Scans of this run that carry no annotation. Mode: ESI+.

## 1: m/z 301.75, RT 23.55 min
```text
(161.0946,100)
(135.0408,52)
(135.0359,12)
(57.0705,10)
(177.0509,8)
(67.0521,8)
(57.0684,8)
(95.0815,7)
(91.0527,7)
(177.0603,6)
(69.0706,6)
(146.0663,5)
(146.0730,5)
(121.1022,5)
(164.9193,5)
(55.0535,5)
(146.0696,5)
(184.8857,5)
(164.9138,5)
(203.1076,5)
(69.0671,4)
(105.0659,4)
(81.0671,4)
(203.0956,4)
(93.0677,4)
(107.0843,4)
(109.0969,4)
(281.0475,4)
```

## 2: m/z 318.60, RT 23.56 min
```text
(312.3256,100)
(312.3306,99)
(313.3312,23)
(161.0946,23)
(135.0424,18)
(312.3504,17)
(313.3237,16)
(313.3362,15)
(89.0585,8)
(311.1656,8)
(135.0473,7)
(89.0558,7)
(313.3511,6)
(313.3585,6)
(57.0673,4)
(57.0705,4)
(314.3284,4)
(313.3660,4)
(116.1032,3)
(116.1063,3)
(162.0975,3)
(133.0871,3)
(311.1533,3)
(311.2944,3)
(133.0822,2)
(72.0444,2)
(177.0509,2)
(60.0786,2)
```

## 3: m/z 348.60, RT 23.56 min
```text
(210.1092,100)
(210.1133,82)
(326.9644,75)
(327.0786,63)
(89.0585,57)
(328.0848,38)
(164.9174,28)
(335.2302,28)
(164.9211,27)
(327.0634,26)
(73.0427,26)
(133.0838,25)
(95.0828,24)
(327.0888,24)
(73.0451,23)
(192.0955,21)
(98.9836,21)
(192.0993,21)
(203.0476,21)
(327.9602,20)
(328.9601,20)
(135.1142,20)
(55.0525,20)
(109.0969,20)
(98.9808,20)
(203.0536,20)
(69.0683,19)
(327.9704,19)
```

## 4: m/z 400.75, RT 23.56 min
```text
(327.0761,100)
(327.0863,65)
(89.0585,53)
(133.0838,52)
(283.2641,52)
(369.1257,47)
(283.2594,43)
(133.0871,37)
(369.1203,36)
(311.2895,36)
(311.2969,35)
(283.2688,33)
(164.9193,31)
(89.0611,27)
(89.0545,26)
(164.9156,26)
(328.0823,25)
(164.9247,22)
(399.1823,22)
(327.0634,20)
(215.1262,20)
(396.3545,20)
(109.0969,18)
(104.0697,18)
(69.0683,17)
(399.1738,17)
(311.2795,17)
(283.2499,16)
```

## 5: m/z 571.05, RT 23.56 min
```text
(133.0838,100)
(89.0572,51)
(545.4038,49)
(327.2005,37)
(371.2297,31)
(177.1088,29)
(561.3735,29)
(415.2521,27)
(546.4009,16)
(540.4417,15)
(517.3533,13)
(164.9193,12)
(531.2520,11)
(562.3851,10)
(499.2347,9)
(555.3099,9)
```

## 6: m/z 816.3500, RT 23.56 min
```text
(649.4246,100)
(133.0854,49)
(650.4267,43)
(677.4895,33)
(459.2763,33)
(677.4676,24)
(651.4402,23)
(177.1126,23)
(811.4640,22)
(693.4514,20)
(679.4275,19)
(693.4699,19)
(679.4495,18)
(651.4152,18)
(663.4733,17)
(673.5345,16)
(643.3715,16)
(707.4730,16)
(685.4638,15)
(678.4801,15)
(651.4546,15)
(429.0851,14)
(750.5567,14)
```

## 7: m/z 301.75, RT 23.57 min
```text
(161.0946,100)
(161.0999,52)
(135.0392,42)
(135.0424,39)
(135.0457,38)
(57.0684,15)
(177.0509,10)
(177.0547,8)
(55.0535,7)
(69.0671,7)
(95.0856,7)
(109.0983,6)
(105.0674,6)
(81.0683,6)
(67.0532,6)
(91.0514,6)
(71.0836,6)
(164.9156,5)
(109.1027,5)
(111.1164,5)
(164.9193,5)
(135.1142,5)
(255.1010,5)
(146.0713,5)
(212.2349,5)
(297.2713,5)
(93.0691,5)
(177.0584,5)
```

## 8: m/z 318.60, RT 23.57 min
```text
(312.3281,100)
(313.3287,22)
(161.0946,21)
(135.0424,13)
(89.0585,8)
(133.0838,6)
(311.1607,5)
(313.3635,5)
(57.0705,4)
(57.0673,4)
(89.0545,4)
(314.3284,4)
(313.3535,3)
(313.3138,3)
(72.0420,3)
(60.0786,3)
(162.0957,2)
(314.3334,2)
(162.0992,2)
(71.0836,2)
(116.1032,2)
(177.1107,2)
(60.0807,2)
(177.0547,2)
(314.3235,2)
(311.2969,2)
(95.0856,2)
(116.1093,2)
```

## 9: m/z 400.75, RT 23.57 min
```text
(327.0786,100)
(89.0585,65)
(283.2617,47)
(283.2664,46)
(311.2944,46)
(311.2895,45)
(164.9174,39)
(369.1284,38)
(180.8933,34)
(89.0545,34)
(133.0822,33)
(184.8857,31)
(283.2712,29)
(83.0828,29)
(129.0500,27)
(396.3489,26)
(184.8895,26)
(369.1176,26)
(388.3934,25)
(89.0625,25)
(399.1823,25)
(399.1879,23)
(396.3405,23)
(301.1419,22)
(312.2983,22)
(388.3878,21)
(301.1346,21)
(283.2523,20)
```

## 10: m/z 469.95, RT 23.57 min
```text
(436.3387,100)
(459.1711,57)
(443.1802,47)
(459.1891,41)
(437.3451,37)
(443.3427,35)
(439.1937,35)
(164.9174,34)
(443.3280,34)
(387.1135,31)
(133.0838,31)
(457.3319,29)
(443.2127,28)
(444.3394,27)
(283.1814,26)
(184.8876,25)
(89.0572,24)
(444.1826,22)
(459.3094,21)
```

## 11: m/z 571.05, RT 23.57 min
```text
(545.4070,100)
(545.3972,73)
(561.3802,65)
(561.3735,56)
(133.0822,52)
(561.3901,40)
(89.0585,36)
(517.3564,33)
(561.3968,33)
(499.2378,29)
(177.1126,28)
(546.4075,28)
(546.4107,28)
(517.3437,25)
(371.2297,24)
(327.2031,24)
(164.9174,23)
(546.4009,23)
(531.2520,22)
(531.2390,22)
(562.3918,21)
(562.3818,20)
(415.2521,19)
(545.3809,19)
(547.2380,19)
(562.3718,19)
(327.1980,18)
(499.2472,17)
```

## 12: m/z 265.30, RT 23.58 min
```text
(256.2612,100)
(57.0683,19)
(257.2644,17)
(88.0741,16)
(88.0768,15)
(102.0899,11)
(71.0835,9)
(69.0694,4)
(74.0587,4)
(55.0535,4)
(67.0508,4)
(83.0827,4)
(116.1076,4)
(67.0543,4)
(81.0657,4)
(95.0854,4)
(241.0661,3)
(258.2741,3)
(121.0989,3)
(145.1006,3)
(109.0967,3)
(105.0701,3)
(213.0350,3)
(158.1485,3)
(81.0707,3)
(133.0982,3)
(95.0813,3)
(158.1520,3)
```

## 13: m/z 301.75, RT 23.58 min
```text
(161.0961,100)
(135.0439,58)
(91.0526,11)
(177.0526,9)
(177.0563,8)
(57.0683,8)
(164.9173,7)
(55.0524,7)
(164.9209,6)
(95.0841,5)
(146.0728,5)
(212.2326,5)
(203.1094,5)
(67.0520,4)
(177.0488,4)
(69.0705,4)
(184.8874,4)
(57.0715,4)
(71.0835,4)
(133.0998,4)
(121.1005,4)
(91.0486,4)
(133.0950,4)
(109.0967,4)
(298.3029,4)
(107.0827,4)
(91.0566,4)
(109.1011,4)
```

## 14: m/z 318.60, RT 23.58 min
```text
(312.3302,100)
(161.0926,19)
(313.3283,18)
(135.0423,13)
(313.3383,11)
(312.3550,6)
(311.1677,5)
(311.1578,4)
(311.1628,4)
(57.0694,4)
(314.3305,4)
(313.3606,3)
(313.3557,3)
(312.3649,3)
(57.0672,3)
(162.0990,3)
(89.0584,2)
(116.1016,2)
(162.0955,2)
(116.1061,2)
(130.1205,2)
(71.0824,2)
(311.2965,2)
(311.1751,2)
(69.0705,2)
(130.1173,2)
(60.0796,2)
(312.3029,2)
```

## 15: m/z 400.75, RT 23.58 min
```text
(327.0757,100)
(311.2915,55)
(89.0570,52)
(283.2614,49)
(164.9173,47)
(369.1172,45)
(396.3456,40)
(385.2371,35)
(399.1761,29)
(83.0840,26)
(109.0982,26)
(184.8912,24)
(388.4039,24)
(328.0793,24)
(301.1366,23)
(393.2968,22)
(133.0836,22)
(180.8950,21)
(57.0694,19)
(383.3273,18)
```

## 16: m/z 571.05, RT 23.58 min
```text
(545.3998,100)
(561.3762,81)
(133.0820,62)
(517.3494,59)
(89.0597,37)
(327.1976,36)
(415.2545,31)
(546.4067,31)
(177.1105,31)
(371.2239,27)
(531.2642,26)
(562.3777,25)
(518.3461,24)
(164.9173,23)
(499.2278,22)
(531.3969,22)
(547.2274,22)
```

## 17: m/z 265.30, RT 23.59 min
```text
(256.2634,100)
(57.0672,20)
(257.2667,17)
(88.0728,13)
(257.2599,10)
(102.0927,10)
(102.0885,8)
(71.0859,6)
(69.0682,6)
(81.0669,5)
(116.1046,5)
(158.1555,5)
(55.0524,4)
(256.2859,4)
(158.1467,3)
(95.0841,3)
(116.1016,3)
(158.1502,3)
(109.0967,3)
(74.0587,3)
(69.0705,3)
(121.0989,3)
(105.0687,3)
(55.0545,3)
(55.0493,3)
(71.0480,3)
(109.1011,3)
(107.0841,3)
```

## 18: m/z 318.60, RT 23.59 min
```text
(312.3252,100)
(161.0943,21)
(313.3283,19)
(135.0423,12)
(311.1628,6)
(313.3606,5)
(89.0584,5)
(116.1046,5)
(57.0672,4)
(162.0955,3)
(133.0836,3)
(314.3330,3)
(72.0431,2)
(60.0796,2)
(312.1665,2)
(102.0899,2)
(130.1189,2)
(71.0859,2)
(311.2915,2)
(232.0714,2)
(136.0441,2)
(55.0535,1)
(109.0982,1)
(77.0358,1)
(95.0868,1)
```

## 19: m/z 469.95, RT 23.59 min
```text
(436.3411,100)
(443.1767,65)
(459.1795,42)
(89.0570,41)
(443.3333,41)
(437.3446,36)
(164.9173,33)
(387.1158,32)
(444.1761,31)
(133.0836,28)
(443.3156,28)
(457.3313,21)
(445.1796,21)
```

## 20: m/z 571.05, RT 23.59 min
```text
(133.0836,100)
(545.4031,65)
(561.3762,40)
(517.3430,39)
(177.1067,38)
(89.0570,38)
(371.2266,34)
(546.4067,28)
(327.1976,27)
(415.2545,24)
(562.3777,21)
(499.2435,19)
(531.2480,19)
(547.2274,17)
(164.9227,13)
(518.3525,13)
```

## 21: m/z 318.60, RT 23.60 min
```text
(312.3279,100)
(313.3310,19)
(313.3260,18)
(161.0945,18)
(312.3528,11)
(135.0423,10)
(311.1605,6)
(89.0584,6)
(314.3307,4)
(313.3584,4)
(57.0673,3)
(313.3658,3)
(133.0837,3)
(313.3484,3)
(311.1729,3)
(116.1032,3)
(312.3651,3)
(314.3382,2)
(311.1555,2)
(162.0974,2)
(313.3534,2)
(133.0870,2)
(162.0938,2)
(60.0785,2)
(177.0508,2)
(60.0807,1)
(130.1206,1)
(177.0546,1)
```

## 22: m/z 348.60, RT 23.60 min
```text
(210.1071,100)
(210.1111,72)
(89.0571,51)
(327.0734,49)
(326.9642,35)
(133.0870,35)
(133.0837,34)
(327.0836,34)
(327.0683,27)
(192.0954,23)
(328.9625,20)
(98.9807,19)
(328.0770,19)
(164.9156,18)
(324.3297,18)
(326.9541,18)
(203.0595,17)
(192.0993,17)
(109.0997,17)
(73.0475,16)
(57.0684,16)
(331.2094,16)
(327.9651,15)
(69.0683,15)
(203.0515,15)
(57.0662,15)
(328.0923,14)
(211.1094,14)
```

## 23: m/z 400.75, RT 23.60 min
```text
(327.0759,100)
(327.0810,79)
(164.9174,67)
(311.2918,67)
(283.2616,62)
(283.2663,51)
(369.1282,50)
(283.2568,50)
(311.2992,50)
(369.1201,47)
(327.0886,47)
(164.9210,42)
(89.0584,39)
(311.2868,37)
(57.0694,37)
(133.0821,37)
(369.1147,37)
(184.8875,35)
(283.2710,35)
(388.3932,35)
(89.0558,33)
(97.1001,32)
(69.0683,31)
(157.0999,28)
(396.3459,26)
(328.0796,25)
(399.1877,25)
(399.1820,24)
```

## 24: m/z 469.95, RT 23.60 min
```text
(436.3385,100)
(283.1742,76)
(89.0598,54)
(133.0854,53)
(443.1859,46)
(164.9210,41)
(459.1828,40)
(443.2125,36)
(457.3287,35)
(443.3277,33)
(443.3455,29)
(387.1188,28)
(184.8894,28)
(437.3419,25)
(457.3557,19)
(177.1125,19)
```

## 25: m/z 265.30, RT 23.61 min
```text
(256.2614,100)
(256.2659,96)
(57.0684,28)
(257.2669,19)
(88.0755,13)
(88.0729,13)
(102.0900,11)
(71.0871,6)
(71.0836,6)
(158.1503,5)
(69.0683,5)
(88.0782,5)
(55.0525,5)
(81.0670,5)
(95.0828,4)
(116.1047,4)
(102.0857,4)
(241.0706,4)
(158.1468,3)
(67.0532,3)
(144.1367,3)
(69.0706,3)
(74.0588,3)
(71.0469,3)
(74.0564,3)
(241.0641,3)
(256.2928,3)
(102.0970,3)
```

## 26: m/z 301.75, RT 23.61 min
```text
(161.0927,100)
(161.0963,99)
(135.0423,68)
(135.0391,50)
(91.0513,14)
(55.0525,14)
(135.0505,13)
(164.9192,13)
(57.0715,12)
(69.0671,11)
(177.0508,10)
(81.0670,9)
(57.0684,8)
(164.9156,8)
(121.0990,8)
(67.0520,7)
(109.0968,7)
(133.0999,7)
(177.0583,7)
(71.0848,6)
(164.9246,6)
(212.2429,6)
(91.0554,6)
(299.2324,5)
(119.0853,5)
(212.2348,5)
(186.9106,5)
(105.0644,5)
```

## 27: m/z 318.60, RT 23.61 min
```text
(312.3279,100)
(313.3310,22)
(161.0963,19)
(312.3478,15)
(135.0440,10)
(135.0375,7)
(311.1605,6)
(89.0584,5)
(57.0684,4)
(313.3584,4)
(314.3333,3)
(135.0489,3)
(89.0558,3)
(162.0974,3)
(312.3627,3)
(313.3708,2)
(314.3283,2)
(116.1032,2)
(116.1062,2)
(71.0824,2)
(133.0870,2)
(232.0737,2)
(162.0938,2)
(133.0821,2)
(311.2918,2)
(116.1092,2)
(72.0443,1)
(177.0508,1)
```

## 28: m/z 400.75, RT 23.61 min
```text
(327.0734,100)
(327.0810,92)
(283.2639,91)
(283.2592,64)
(311.2943,57)
(133.0821,55)
(369.1255,48)
(369.1201,43)
(57.0705,42)
(164.9174,42)
(164.9138,42)
(399.1736,39)
(396.3375,39)
(311.3017,38)
(396.3459,35)
(328.0770,35)
(283.2521,32)
(399.1820,32)
(301.1417,31)
(89.0558,30)
(284.2642,30)
(69.0671,29)
(328.0846,29)
(89.0611,29)
(311.2819,28)
(396.3515,28)
(275.1574,27)
(133.0870,27)
```

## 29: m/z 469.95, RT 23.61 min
```text
(436.3385,100)
(89.0571,61)
(443.1770,59)
(443.3366,47)
(459.1768,42)
(164.9210,42)
(133.0854,39)
(443.2007,38)
(437.3390,34)
(457.3467,31)
(387.1105,30)
(283.1812,28)
(457.3227,27)
(184.8894,26)
```

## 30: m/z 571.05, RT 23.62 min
```text
(133.0821,100)
(89.0584,84)
(545.4100,82)
(517.3561,66)
(371.2242,54)
(561.3899,47)
(546.4137,42)
(177.1106,36)
(531.2549,31)
(327.2054,29)
(555.3030,29)
(164.9174,29)
(518.3624,26)
(499.2532,24)
(499.2375,23)
(562.3915,23)
(547.3559,22)
(531.2355,21)
(547.2278,21)
(519.3409,21)
(415.2491,20)
```

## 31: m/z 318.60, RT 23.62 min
```text
(312.3256,100)
(313.3287,20)
(161.0945,20)
(313.3361,16)
(135.0440,10)
(135.0408,10)
(312.3578,6)
(313.3485,6)
(311.1656,5)
(57.0684,5)
(311.1606,4)
(313.3610,4)
(89.0598,4)
(89.0558,4)
(314.3334,3)
(313.3560,3)
(57.0705,3)
(232.0738,3)
(162.0974,3)
(313.3659,3)
(314.3383,3)
(177.0546,2)
(116.1032,2)
(312.1668,2)
(60.0807,2)
(162.0939,2)
(133.0838,2)
(60.0785,2)
```

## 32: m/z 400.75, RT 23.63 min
```text
(89.0585,100)
(327.0761,62)
(327.0811,54)
(283.2570,50)
(283.2640,49)
(311.2968,46)
(89.0545,42)
(133.0854,39)
(327.0913,38)
(184.8857,36)
(311.2894,34)
(369.1230,33)
(327.0659,32)
(311.2845,31)
(164.9174,28)
(69.0683,26)
(283.2688,26)
(215.1282,20)
(399.1738,20)
(396.3432,19)
(369.1338,19)
(385.2871,18)
(180.8933,18)
(111.0424,17)
(399.1822,17)
(133.0984,17)
(370.1324,17)
(57.0694,17)
```

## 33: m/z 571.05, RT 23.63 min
```text
(133.0838,100)
(89.0571,61)
(545.3972,56)
(517.3500,50)
(371.2243,47)
(561.3801,40)
(177.1107,36)
(327.1979,33)
(164.9174,23)
(499.2346,20)
(415.2578,19)
(531.2584,18)
(546.4008,17)
(515.2639,16)
(518.3499,16)
(555.3131,15)
```

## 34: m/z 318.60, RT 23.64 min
```text
(312.3305,100)
(313.3262,21)
(161.0927,17)
(135.0408,9)
(135.0440,9)
(89.0585,7)
(313.3436,5)
(311.1631,5)
(313.3560,5)
(57.0673,4)
(312.3603,4)
(312.3628,4)
(314.3334,3)
(116.1047,3)
(232.0759,3)
(313.3659,3)
(133.0838,3)
(311.1730,3)
(162.0992,3)
(162.0956,3)
(232.0717,3)
(311.1532,3)
(71.0836,2)
(314.3383,2)
(72.0432,2)
(312.1693,2)
(89.0532,2)
(135.0342,2)
```

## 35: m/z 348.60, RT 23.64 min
```text
(210.1092,100)
(210.1051,92)
(326.9644,74)
(327.0761,69)
(327.0710,61)
(133.0854,50)
(89.0571,47)
(327.0837,40)
(326.9542,33)
(133.0806,31)
(192.0993,31)
(328.0797,30)
(89.0611,28)
(81.0683,27)
(121.0975,27)
(73.0439,26)
(164.9156,26)
(328.0746,24)
(109.0998,24)
(327.9653,23)
(328.9601,22)
(57.0684,21)
(327.9576,21)
(203.0516,21)
(337.2328,21)
(163.1411,21)
(177.1088,21)
(328.0975,20)
```

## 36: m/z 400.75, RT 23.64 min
```text
(89.0598,100)
(327.0761,65)
(133.0838,56)
(283.2640,52)
(311.2944,47)
(369.1230,45)
(164.9174,45)
(275.1575,31)
(69.0660,28)
(57.0684,27)
(184.8876,26)
(385.2871,25)
(399.1850,23)
(200.8591,22)
(111.0409,22)
(129.0516,22)
(180.8895,21)
(383.2783,20)
(396.3460,20)
(385.2403,19)
(81.0670,18)
```

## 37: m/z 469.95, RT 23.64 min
```text
(436.3445,100)
(283.1719,95)
(89.0611,90)
(443.1772,89)
(457.3409,83)
(443.3308,71)
(443.1949,69)
(459.1740,66)
(443.2067,65)
(459.1860,56)
(164.9192,53)
(133.0854,52)
(387.1107,47)
(444.1796,33)
(184.8838,31)
```

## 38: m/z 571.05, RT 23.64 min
```text
(133.0838,100)
(517.3564,66)
(371.2297,54)
(545.3972,49)
(177.1107,46)
(517.3436,43)
(561.3668,33)
(561.3868,30)
(89.0598,29)
(499.2315,24)
(327.1979,22)
(164.9192,20)
(546.4008,19)
(499.2503,17)
(531.2357,16)
(547.2379,16)
(519.3507,15)
(531.3813,15)
(415.2549,15)
(518.3531,15)
(555.2999,14)
```

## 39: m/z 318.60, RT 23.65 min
```text
(312.3307,100)
(313.3313,20)
(161.0946,15)
(313.3238,14)
(312.3480,13)
(135.0424,9)
(312.3555,8)
(311.1682,4)
(311.1607,4)
(57.0684,3)
(313.3586,3)
(313.3636,3)
(313.3536,3)
(312.3629,3)
(232.0696,3)
(162.1011,2)
(135.0506,2)
(232.0760,2)
(314.3335,2)
(130.1223,2)
(116.1017,2)
(312.3704,2)
(162.0939,2)
(60.0797,2)
(71.0836,2)
(116.1063,2)
(311.2895,2)
(203.1057,2)
```

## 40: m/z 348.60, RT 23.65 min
```text
(210.1072,100)
(326.9645,48)
(327.0762,47)
(327.0813,45)
(326.9721,44)
(89.0572,31)
(210.1174,27)
(133.0855,27)
(327.9679,27)
(192.0994,26)
(89.0545,24)
(324.3248,22)
(109.1013,22)
(164.9157,21)
(327.0660,21)
(203.0517,20)
(57.0684,20)
(81.0683,20)
(327.9603,19)
(324.3299,19)
(328.0849,19)
(69.0683,19)
(89.0612,18)
(332.3373,18)
(192.0936,18)
(203.0477,18)
(123.1142,18)
(184.8877,17)
```

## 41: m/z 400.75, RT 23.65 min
```text
(327.0762,100)
(311.2970,86)
(327.0838,68)
(283.2618,66)
(311.2920,62)
(133.0855,60)
(89.0585,58)
(327.0686,46)
(164.9211,44)
(133.0822,37)
(184.8877,37)
(275.1623,36)
(275.1576,33)
(164.9175,31)
(369.1258,29)
(283.2547,29)
(399.1739,28)
(109.0998,27)
(69.0683,26)
(184.8838,25)
(164.9121,25)
(399.1795,24)
(369.1177,24)
(164.9265,24)
(388.3935,23)
(215.1242,23)
(369.1312,23)
(381.2693,22)
```

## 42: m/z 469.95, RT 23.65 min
```text
(457.3500,100)
(443.1833,60)
(89.0572,59)
(133.0838,58)
(436.3418,55)
(436.3300,42)
(459.1772,42)
(283.1767,39)
(458.3503,35)
(443.3369,34)
(164.9175,32)
(387.1081,27)
(443.2128,27)
(457.3200,26)
(444.1827,23)
```

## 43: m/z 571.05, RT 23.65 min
```text
(133.0855,100)
(371.2325,55)
(517.3502,54)
(89.0585,50)
(545.3941,50)
(177.1126,44)
(561.3803,41)
(327.1981,32)
(499.2411,29)
(531.2715,23)
(555.3067,22)
(415.2522,22)
(164.9175,20)
(531.2424,19)
(518.3469,19)
(562.3786,18)
(532.2686,17)
```

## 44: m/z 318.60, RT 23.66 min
```text
(312.3257,100)
(161.0946,19)
(313.3313,18)
(135.0441,9)
(135.0408,9)
(312.3579,6)
(311.1607,5)
(57.0684,5)
(311.1657,4)
(313.3561,4)
(313.3487,4)
(313.3685,4)
(314.3285,3)
(89.0559,3)
(313.3636,3)
(232.0717,3)
(314.3360,3)
(116.1048,2)
(232.0803,2)
(60.0786,2)
(162.0975,2)
(177.0566,2)
(311.2945,2)
(312.1645,2)
(311.1508,2)
(60.0807,2)
(71.0848,2)
(105.0300,2)
```

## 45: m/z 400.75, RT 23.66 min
```text
(327.0787,100)
(327.0737,80)
(283.2618,72)
(89.0572,60)
(283.2570,55)
(311.2920,51)
(164.9175,44)
(275.1553,43)
(133.0822,42)
(133.0855,42)
(89.0545,41)
(369.1258,39)
(89.0612,37)
(369.1150,31)
(311.3019,30)
(399.1795,29)
(369.1366,26)
(111.0410,25)
(393.2974,25)
(184.8877,25)
(164.9229,24)
(399.1683,24)
(328.0874,24)
(385.2956,23)
(275.1506,23)
(109.0969,22)
(328.0773,22)
(388.3879,22)
```

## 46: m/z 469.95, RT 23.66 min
```text
(457.3440,100)
(443.1891,63)
(459.1802,59)
(387.1163,56)
(458.3593,52)
(133.0838,48)
(283.1767,45)
(443.3310,39)
(164.9193,33)
(436.3300,32)
(436.3447,28)
(89.0585,27)
(444.1886,26)
(200.8612,26)
```

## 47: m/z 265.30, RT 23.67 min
```text
(256.2637,100)
(57.0694,40)
(71.0848,22)
(158.1539,18)
(257.2647,16)
(158.1504,16)
(88.0742,15)
(257.2692,14)
(102.0900,12)
(257.2579,10)
(257.2737,8)
(55.0525,7)
(102.0871,7)
(88.0703,6)
(74.0576,5)
(116.1032,5)
(256.2839,5)
(69.0683,5)
(109.0998,5)
(116.1062,4)
(107.0828,4)
(256.2884,4)
(95.0842,4)
(67.0520,4)
(241.0663,4)
(81.0670,4)
(257.2512,3)
(95.0814,3)
```

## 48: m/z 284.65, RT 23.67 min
```text
(89.0585,100)
(133.0838,33)
(201.0422,33)
(57.0673,26)
(69.0683,25)
(95.0842,19)
(55.0514,18)
(279.0975,18)
(250.9654,17)
(279.0881,15)
(266.9988,14)
(109.0983,12)
(81.0670,12)
(282.2702,12)
(83.0828,11)
(93.0677,10)
(71.0812,10)
(121.0991,10)
(107.0828,10)
(149.0212,9)
(135.1142,8)
(67.0497,8)
```

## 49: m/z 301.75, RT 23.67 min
```text
(161.0927,100)
(135.0424,45)
(135.0456,44)
(135.0375,28)
(57.0684,14)
(135.0489,13)
(81.0670,11)
(69.0671,10)
(91.0514,10)
(177.0527,9)
(135.0522,8)
(164.9174,8)
(109.0998,8)
(81.0708,7)
(177.0565,7)
(121.0975,7)
(83.0840,7)
(95.0828,6)
(121.1021,6)
(69.0695,6)
(146.0696,6)
(164.9246,5)
(184.8876,5)
(164.9210,5)
(67.0532,5)
(123.1156,5)
(203.0996,5)
(91.0554,5)
```

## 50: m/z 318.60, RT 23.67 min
```text
(312.3280,100)
(312.3379,45)
(313.3311,19)
(161.0945,17)
(312.3478,15)
(135.0424,11)
(312.3553,8)
(312.3603,7)
(89.0571,6)
(311.1581,4)
(311.1631,4)
(161.1034,4)
(57.0694,4)
(313.3584,4)
(313.3634,3)
(313.3510,3)
(232.0737,3)
(116.1047,3)
(98.9808,3)
(60.0796,2)
(314.3383,2)
(133.0838,2)
(313.3684,2)
(314.3308,2)
(311.2968,2)
(232.0780,2)
(232.0695,2)
(162.0956,2)
```

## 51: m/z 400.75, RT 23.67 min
```text
(327.0760,100)
(283.2616,74)
(311.2918,47)
(89.0585,45)
(164.9228,39)
(275.1574,34)
(399.1877,32)
(133.0822,31)
(369.1283,30)
(388.3877,28)
(73.0451,27)
(385.2981,26)
(215.1241,26)
(184.8895,25)
(385.2320,21)
(180.8951,20)
```

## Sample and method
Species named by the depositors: Water
Preparation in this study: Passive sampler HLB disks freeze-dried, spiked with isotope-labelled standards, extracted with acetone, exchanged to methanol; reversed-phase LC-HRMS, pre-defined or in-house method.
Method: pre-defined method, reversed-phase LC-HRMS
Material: river water passive sampler extract
Tags: Network
